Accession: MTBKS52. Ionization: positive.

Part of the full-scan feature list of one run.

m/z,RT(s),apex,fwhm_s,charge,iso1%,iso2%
577.554,1048,3.9e1,5,-,-,-
560.526,1048,3.5e1,14,-,-,-
565.547,1048,3.4e1,4,-,-,-
603.559,1048,3.2e1,3,-,-,-
587.522,1048,2.6e1,7,-,-,-
507.464,1048,1.4e1,5,-,-,-
486.273,1048,1.0e1,4,-,-,-
102.092,1049,1.9e1,3,-,-,-
506.488,1049,1.9e1,7,-,-,-
528.543,1049,1.9e1,4,-,-,-
529.457,1049,1.8e1,3,-,-,-
449.386,1049,1.0e1,5,-,-,-
588.556,1049,4.4e1,30,-,-,-
651.655,1049,3.8e1,4,-,-,-
551.544,1049,3.8e1,10,-,-,-
656.621,1049,3.5e1,3,-,-,-
532.497,1049,2.7e1,6,-,-,-
533.489,1049,2.6e1,4,-,-,-
226.958,1049,2.4e1,3,-,-,-
574.538,1050,3.7e1,13,-,-,-
567.574,1050,3.6e1,10,-,-,-
557.489,1050,1.7e1,3,-,-,-
595.604,1050,5.2e1,3,-,-,-
550.541,1050,5.1e1,14,-,-,-
512.528,1050,3.0e1,8,-,-,-
698.654,1050,2.7e1,8,-,-,-
625.650,1050,2.7e1,5,-,-,-
621.615,1051,4.7e1,12,-,-,-
589.562,1051,3.4e1,9,-,-,-
601.550,1051,2.9e1,4,-,-,-
683.638,1051,2.1e1,5,-,-,-
658.642,1051,3.5e1,6,-,-,-
615.566,1051,2.6e1,5,-,-,-
217.113,1051,2.6e1,14,-,-,-
510.506,1051,2.5e1,4,-,-,-
627.573,1051,2.4e1,5,-,-,-
570.478,1051,2.4e1,4,-,-,-
726.685,1051,1.9e1,5,-,-,-
519.469,1051,1.8e1,4,-,-,-
304.979,1051,1.2e1,3,-,-,-
149.939,1051,9.8e0,6,-,-,-
619.600,1052,4.7e1,3,-,-,-
577.546,1052,4.1e1,5,-,-,-
524.521,1052,3.4e1,9,-,-,-
661.636,1052,3.2e1,3,-,-,-
520.492,1052,2.7e1,7,-,-,-
508.498,1052,2.4e1,8,-,-,-
129.993,1052,2.0e1,6,-,-,-
644.614,1052,4.8e1,6,-,-,-
635.630,1052,4.4e1,11,-,-,-
553.556,1052,3.8e1,6,-,-,-
669.647,1052,2.4e1,4,-,-,-
671.643,1052,2.1e1,8,-,-,-
559.492,1052,2.0e1,4,-,-,-
487.381,1052,2.0e1,12,-,-,-
746.779,1052,1.5e1,6,-,-,-
754.724,1052,1.5e1,8,-,-,-
479.437,1052,1.0e1,7,-,-,-
647.634,1053,3.8e1,5,-,-,-
541.560,1053,2.1e1,6,-,-,-
556.595,1053,2.0e1,6,-,-,-
480.458,1053,1.8e1,3,-,-,-
604.592,1053,5.1e1,9,-,-,-
650.665,1053,5.1e1,5,-,-,-
607.600,1053,5.1e1,3,-,-,-
549.515,1053,3.6e1,8,-,-,-
629.592,1053,3.1e1,5,-,-,-
587.526,1053,2.5e1,8,-,-,-
475.406,1053,1.0e1,4,-,-,-
182.197,1054,5.4e1,10,-,-,-
537.520,1054,2.5e1,4,-,-,-
570.596,1054,2.2e1,4,1,50,-
572.531,1054,2.2e1,6,-,-,-
590.578,1054,4.8e1,5,-,-,-
124.089,1054,1.2e1,3,-,-,-
201.239,1055,3.7e1,3,-,-,-
617.584,1055,3.1e1,5,-,-,-
128.147,1055,3.1e1,4,-,-,-
781.204,1055,2.3e1,2,-,-,-
399.316,1055,2.1e1,6,-,-,-
604.577,1055,4.9e1,5,-,-,-
560.521,1055,3.4e1,3,-,-,-
534.506,1055,3.0e1,6,-,-,-
782.191,1055,2.2e1,3,-,-,-
331.222,1055,1.5e1,3,-,-,-
539.532,1056,2.4e1,7,-,-,-
573.519,1056,2.2e1,5,-,-,-
145.991,1056,2.6e1,5,-,-,-
136.027,1056,1.2e1,4,-,-,-
540.548,1057,3.9e1,7,-,-,-
659.627,1057,3.5e1,4,-,-,-
147.939,1057,9.1e0,5,-,-,-
535.501,1057,2.4e1,13,-,-,-
532.488,1057,2.3e1,4,-,-,-
561.511,1057,2.2e1,5,-,-,-
619.590,1058,4.8e1,5,-,-,-
656.606,1058,3.7e1,5,-,-,-
614.570,1058,3.6e1,5,-,-,-
802.796,1058,3.2e1,7,-,-,-
561.524,1058,2.7e1,10,-,-,-
585.530,1058,2.4e1,5,-,-,-
732.700,1058,2.4e1,5,-,-,-
752.723,1058,1.9e1,4,-,-,-
605.893,1058,1.9e1,4,-,-,-
1113.769,1058,1.3e1,5,-,-,-
514.540,1058,1.1e1,6,-,-,-
603.572,1058,4.5e1,5,-,-,-
696.667,1058,3.7e1,4,-,-,-
704.696,1058,3.4e1,3,-,-,-
524.535,1058,2.6e1,4,-,-,-
141.146,1058,1.8e1,3,-,-,-
558.491,1058,1.5e1,3,-,-,-
1074.734,1058,1.3e1,5,-,-,-
702.873,1059,5.6e1,5,-,-,-
634.885,1059,4.7e1,9,-,-,-
639.593,1059,3.1e1,5,-,-,-
693.680,1059,2.8e1,5,-,-,-
684.652,1059,2.8e1,6,-,-,-
627.561,1059,2.4e1,7,-,-,-
512.517,1059,2.3e1,3,-,-,-
674.644,1059,5.4e1,8,-,-,-
770.857,1059,5.4e1,4,-,-,-
629.569,1059,3.9e1,4,-,-,-
656.624,1059,3.8e1,6,-,-,-
560.510,1059,3.6e1,3,-,-,-
129.991,1059,2.1e1,8,-,-,-
741.888,1059,2.0e1,6,-,-,-
578.572,1060,5.5e1,2,-,-,-
647.628,1060,4.9e1,4,-,-,-
583.599,1060,2.6e1,4,-,-,-
520.500,1060,2.4e1,7,-,-,-
480.452,1060,1.8e1,7,-,-,-
747.717,1060,1.6e1,5,-,-,-
623.627,1060,4.6e1,10,-,-,-
577.553,1060,4.5e1,8,-,-,-
563.529,1060,3.4e1,5,-,-,-
661.650,1060,3.3e1,5,-,-,-
102.096,1060,2.2e1,5,-,-,-
565.552,1061,4.6e1,10,-,-,-
616.576,1061,3.8e1,6,-,-,-
401.949,1061,3.1e1,9,-,-,-
802.815,1061,2.5e1,5,-,-,-
528.558,1061,2.0e1,8,-,-,-
773.810,1061,1.9e1,4,-,-,-
100.114,1061,1.4e1,3,-,-,-
654.631,1061,4.7e1,5,-,-,-
628.575,1061,3.7e1,9,-,-,-
614.577,1061,3.5e1,4,-,-,-
326.888,1061,2.3e1,14,-,-,-
558.515,1061,1.9e1,4,-,-,-
731.685,1061,1.9e1,5,-,-,-
738.690,1061,1.6e1,4,-,-,-
170.098,1061,1.5e1,7,-,-,-
610.456,1061,1.3e1,5,-,-,-
621.609,1062,6.1e1,5,-,-,-
632.615,1062,6.0e1,8,-,-,-
644.628,1062,5.8e1,5,-,-,-
676.671,1062,4.9e1,3,-,-,-
595.610,1062,4.8e1,4,-,-,-
550.541,1062,4.7e1,11,-,-,-
593.583,1062,4.6e1,11,-,-,-
469.932,1062,3.3e1,10,-,-,-
680.702,1062,3.2e1,11,-,-,-
542.560,1062,2.2e1,5,-,-,-
1006.779,1062,1.7e1,5,-,-,-
602.569,1062,4.9e1,8,-,-,-
540.565,1062,4.5e1,4,-,-,-
586.542,1062,4.3e1,5,-,-,-
567.571,1062,3.9e1,6,-,-,-
536.532,1062,3.7e1,7,-,-,-
657.614,1062,3.6e1,5,-,-,-
665.680,1062,3.4e1,17,-,-,-
687.660,1062,2.8e1,8,-,-,-
673.898,1062,2.2e1,11,-,-,-
505.451,1062,2.0e1,6,-,-,-
511.519,1062,2.0e1,4,-,-,-
331.211,1062,9.9e0,6,-,-,-
504.443,1062,9.1e0,3,-,-,-
576.554,1063,5.3e1,12,-,-,-
630.598,1063,5.1e1,9,-,-,-
652.677,1063,4.8e1,10,-,-,-
605.578,1063,4.8e1,5,-,-,-
633.618,1063,4.4e1,24,-,-,-
601.545,1063,4.3e1,12,-,-,-
615.559,1063,3.8e1,3,-,-,-
670.618,1063,3.7e1,9,-,-,-
413.282,1063,3.1e1,8,-,-,-
700.657,1063,3.0e1,5,-,-,-
530.854,1063,2.0e1,5,-,-,-
517.446,1063,1.3e1,7,-,-,-
646.630,1063,5.9e1,32,-,-,-
607.597,1063,5.2e1,9,-,-,-
552.555,1063,5.0e1,3,-,-,-
568.580,1063,4.5e1,4,-,-,-
538.536,1063,4.2e1,8,-,-,-
673.627,1063,3.3e1,7,-,-,-
707.684,1063,2.5e1,4,-,-,-
599.547,1063,2.4e1,6,-,-,-
531.470,1063,2.0e1,6,-,-,-
509.486,1063,1.9e1,12,-,-,-
575.419,1063,1.6e1,6,-,-,-
740.703,1063,1.5e1,5,-,-,-
676.660,1064,5.6e1,3,-,-,-
610.637,1064,5.5e1,4,-,-,-
524.523,1064,3.9e1,10,-,-,-
548.532,1064,3.4e1,5,-,-,-
532.482,1064,2.4e1,5,-,-,-
659.624,1064,4.3e1,4,-,-,-
671.643,1064,2.9e1,5,-,-,-
129.995,1064,2.6e1,5,-,-,-
465.418,1064,1.2e1,6,-,-,-
479.448,1064,1.0e1,6,-,-,-
662.658,1065,5.6e1,20,-,-,-
596.606,1065,5.5e1,5,-,-,-
644.614,1065,5.3e1,5,-,-,-
579.565,1065,4.9e1,10,-,-,-
678.671,1065,4.7e1,7,-,-,-
647.630,1065,4.1e1,7,-,-,-
672.636,1065,3.6e1,5,-,-,-
570.501,1065,3.1e1,7,-,-,-
496.485,1065,2.1e1,6,-,-,-
326.892,1065,1.6e1,3,-,-,-
484.490,1065,1.5e1,4,-,-,-
554.572,1066,4.7e1,10,-,-,-
692.682,1066,4.5e1,4,-,-,-
637.652,1066,3.9e1,6,-,-,-
643.596,1066,3.8e1,9,-,-,-
577.565,1066,3.4e1,3,-,-,-
545.482,1066,2.1e1,3,-,-,-
696.642,1066,2.0e1,3,-,-,-
662.667,1066,5.1e1,4,-,-,-
605.588,1066,4.8e1,4,-,-,-
549.520,1066,3.8e1,9,-,-,-
688.663,1066,3.7e1,6,-,-,-
716.697,1066,3.3e1,3,-,-,-
520.485,1066,2.5e1,5,-,-,-
766.736,1066,1.9e1,4,-,-,-
658.634,1067,5.4e1,7,-,-,-
562.539,1067,5.0e1,6,-,-,-
673.647,1067,4.3e1,5,-,-,-
536.521,1067,4.2e1,5,-,-,-
522.513,1067,3.4e1,3,-,-,-
539.531,1067,3.0e1,4,-,-,-
547.507,1067,2.8e1,4,-,-,-
686.650,1067,3.6e1,6,-,-,-
215.137,1067,2.2e1,3,-,-,-
568.589,1068,5.5e1,4,-,-,-
709.702,1068,2.0e1,5,-,-,-
705.649,1068,3.0e1,5,-,-,-
121.966,1069,5.0e1,2,-,-,-
109.967,1069,4.5e1,2,-,-,-
445.812,1069,3.9e1,3,-,-,-
225.000,1069,3.3e1,3,-,-,-
284.922,1070,6.1e1,4,-,-,-
272.895,1070,5.1e1,5,-,-,-
271.896,1070,5.7e1,5,-,-,-
375.803,1070,4.6e1,5,-,-,-
592.655,1070,2.0e1,4,-,-,-
124.961,1070,2.0e1,5,-,-,-
558.676,1070,1.5e1,3,-,-,-
239.898,1071,5.8e1,7,-,-,-
108.965,1071,2.1e1,5,-,-,-
163.994,1071,3.2e1,4,-,-,-
112.962,1072,3.5e1,4,-,-,-
172.001,1072,4.6e1,10,-,-,-
253.915,1072,3.6e1,4,-,-,-
133.935,1073,5.3e1,3,-,-,-
127.969,1073,1.7e1,13,-,-,-
174.964,1074,5.7e1,3,-,-,-
358.828,1074,3.8e1,4,-,-,-
509.705,1074,1.3e1,4,-,-,-
199.995,1075,2.8e1,5,-,-,-
183.989,1075,3.3e1,3,-,-,-
139.002,1076,1.7e1,7,-,-,-
230.889,1076,1.7e1,6,-,-,-
140.966,1077,2.9e1,3,-,-,-
404.813,1077,1.4e1,7,-,-,-
130.012,1077,1.1e1,4,-,-,-
418.804,1077,1.1e1,4,-,-,-
180.995,1077,2.2e1,8,-,-,-
100.018,1077,9.1e0,4,-,-,-
185.992,1078,5.8e1,14,-,-,-
300.911,1078,3.0e1,7,-,-,-
129.959,1078,1.2e1,4,-,-,-
453.796,1078,5.7e1,8,-,-,-
169.983,1078,5.2e1,15,-,-,-
110.523,1078,3.8e1,9,-,-,-
570.728,1078,9.1e0,4,-,-,-
144.991,1079,3.4e1,9,-,-,-
406.801,1079,2.2e1,10,-,-,-
109.023,1079,1.9e1,3,-,-,-
291.871,1079,1.5e1,5,-,-,-
597.646,1079,1.6e1,4,-,-,-
164.000,1079,1.2e1,3,-,-,-
148.477,1079,1.1e1,10,-,-,-
304.899,1080,4.4e1,7,-,-,-
260.887,1080,3.4e1,6,-,-,-
144.986,1080,3.1e1,10,-,-,-
185.925,1080,1.4e1,8,-,-,-
642.645,1080,9.1e0,6,-,-,-
100.514,1080,2.1e1,9,-,-,-
146.986,1080,2.1e1,5,-,-,-
241.895,1081,5.8e1,6,-,-,-
156.012,1081,3.0e1,9,-,-,-
137.992,1081,2.8e1,3,-,-,-
318.961,1081,1.0e1,4,-,-,-
523.727,1081,8.8e0,4,-,-,-
115.968,1081,3.3e1,2,-,-,-
304.896,1081,3.1e1,6,-,-,-
131.976,1081,2.4e1,8,-,-,-
525.712,1081,1.3e1,6,-,-,-
199.998,1081,1.3e1,3,-,-,-
415.771,1081,9.1e0,4,-,-,-
256.897,1082,2.7e1,3,-,-,-
242.893,1082,1.7e1,5,-,-,-
151.957,1082,1.5e1,6,-,-,-
127.458,1082,1.4e1,3,-,-,-
138.971,1082,1.3e1,5,-,-,-
454.790,1082,1.3e1,3,-,-,-
108.969,1082,1.0e1,5,-,-,-
176.981,1082,1.3e1,6,-,-,-
117.971,1082,1.0e1,7,-,-,-
160.975,1082,1.0e1,6,-,-,-
275.903,1083,3.6e1,3,-,-,-
184.986,1083,3.0e1,4,-,-,-
169.988,1083,2.8e1,6,-,-,-
414.754,1083,1.2e1,4,-,-,-
169.981,1084,2.5e1,8,-,-,-
365.807,1084,1.2e1,6,-,-,-
263.880,1084,2.9e1,4,-,-,-
145.964,1084,1.7e1,6,-,-,-
454.782,1084,9.4e0,3,-,-,-
318.800,1085,3.2e1,6,-,-,-
244.875,1085,2.7e1,8,-,-,-
361.805,1085,1.6e1,5,-,-,-
247.875,1086,2.4e1,9,-,-,-
218.869,1086,1.4e1,8,-,-,-
153.013,1086,1.3e1,4,-,-,-
115.975,1086,3.7e1,10,-,-,-
262.870,1086,2.3e1,5,-,-,-
156.978,1086,1.7e1,6,-,-,-
136.466,1086,1.1e1,7,-,-,-
275.898,1087,3.3e1,3,-,-,-
244.883,1087,3.0e1,6,-,-,-
318.805,1087,3.1e1,10,-,-,-
509.735,1087,3.0e1,7,-,-,-
254.863,1087,9.1e0,3,-,-,-
510.720,1088,9.1e0,6,-,-,-
108.972,1089,1.1e1,6,-,-,-
124.968,1089,1.0e1,5,-,-,-
201.012,1090,3.7e1,8,-,-,-
241.889,1090,2.2e1,5,-,-,-
193.932,1090,2.0e1,5,-,-,-
165.454,1092,1.1e1,5,-,-,-
143.964,1092,4.4e1,4,-,-,-
145.935,1092,2.5e1,14,-,-,-
143.968,1093,4.4e1,8,-,-,-
185.991,1093,2.8e1,8,-,-,-
117.938,1093,1.7e1,3,-,-,-
129.953,1093,9.5e0,6,-,-,-
276.903,1094,2.2e1,7,-,-,-
135.953,1094,9.5e0,6,-,-,-
100.934,1094,9.1e0,5,-,-,-
140.965,1095,2.1e1,5,-,-,-
112.964,1095,2.1e1,9,-,-,-
110.525,1096,9.1e0,3,-,-,-
453.797,1097,1.8e1,8,-,-,-
117.944,1097,1.9e1,5,-,-,-
305.908,1098,1.5e1,6,-,-,-
149.958,1099,1.5e1,9,-,-,-
259.896,1101,1.6e1,6,-,-,-
112.024,1101,1.0e1,5,-,-,-
137.970,1101,1.0e1,11,-,-,-
241.902,1102,1.4e1,6,-,-,-
115.976,1103,2.1e1,5,-,-,-
318.800,1103,1.1e1,6,-,-,-
287.894,1103,2.9e1,2,-,-,-
276.904,1103,1.6e1,6,-,-,-
100.510,1103,1.1e1,5,-,-,-
125.970,1104,9.2e0,7,-,-,-
101.973,1104,9.1e0,5,-,-,-
151.957,1104,9.1e0,4,-,-,-
126.973,1105,1.8e1,3,-,-,-
303.891,1106,1.5e1,3,-,-,-
145.967,1106,1.9e1,5,-,-,-
259.901,1106,1.2e1,5,-,-,-
275.900,1106,1.1e1,6,-,-,-
155.008,1107,5.3e1,9,-,-,-
111.968,1107,1.4e1,4,-,-,-
160.994,1107,1.3e1,5,-,-,-
111.024,1107,1.1e1,5,-,-,-
146.943,1107,1.1e1,9,-,-,-
135.948,1108,1.7e1,10,-,-,-
115.973,1108,1.6e1,4,-,-,-
114.973,1108,2.0e1,10,-,-,-
139.971,1110,4.2e1,19,-,-,-
201.011,1110,1.7e1,4,-,-,-
258.892,1110,3.8e1,7,-,-,-
138.979,1110,1.0e1,6,-,-,-
117.940,1111,2.3e1,6,-,-,-
